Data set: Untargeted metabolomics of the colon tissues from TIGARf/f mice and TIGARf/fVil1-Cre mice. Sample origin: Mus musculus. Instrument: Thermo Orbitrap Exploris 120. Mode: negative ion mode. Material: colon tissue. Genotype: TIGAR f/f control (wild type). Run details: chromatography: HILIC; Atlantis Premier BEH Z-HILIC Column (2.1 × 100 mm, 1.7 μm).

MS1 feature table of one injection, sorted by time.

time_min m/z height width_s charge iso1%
3.53 100.0404 3.6e5 12 - -
3.53 379.0271 3.5e5 2 - -
3.54 149.0455 3.6e6 4 1 7
3.54 191.0197 3.1e6 4 1 9
3.54 140.0102 2.2e6 2 - -
3.54 184.0000 1.6e6 2 - -
3.54 361.0901 1.5e6 8 1 16
3.54 135.8948 1.5e6 4 - -
3.54 231.0986 1.3e6 3 1 11
3.54 156.9123 1.2e6 5 - -
3.54 141.0169 1.0e6 2 - -
3.54 244.0939 9.3e5 4 1 14
3.54 357.0885 8.9e5 2 - -
3.54 119.9470 8.1e5 2 - -
3.54 294.9935 8.0e5 2 - -
3.54 116.0717 7.9e5 6 - -
3.54 132.9002 7.4e5 6 - -
3.54 232.9247 7.1e5 15 - -
3.54 84.0455 7.1e5 3 - -
3.54 274.1119 7.1e5 2 - -
3.54 97.0043 5.8e5 2 - -
3.54 277.0736 5.5e5 2 - -
3.54 330.1308 5.4e5 3 - -
3.54 319.0801 5.3e5 2 - -
3.54 276.9779 5.1e5 3 - -
3.54 83.0138 5.1e5 3 - -
3.54 132.0667 5.0e5 2 - -
3.54 72.0455 4.3e5 3 - -
3.54 251.0037 3.7e5 2 - -
3.54 196.0285 3.7e5 3 - -
3.54 212.8394 3.6e5 2 - -
3.54 201.1245 3.4e5 2 - -
3.54 99.0088 2.8e6 3 1 5
3.54 194.9059 2.5e6 2 - -
3.54 402.1168 2.0e6 2 1 11
3.54 163.0612 2.0e6 2 1 9
3.54 111.0088 1.7e6 4 - -
3.54 101.0244 1.7e6 3 - -
3.54 204.0878 1.7e6 2 - -
3.54 71.0139 1.6e6 4 - -
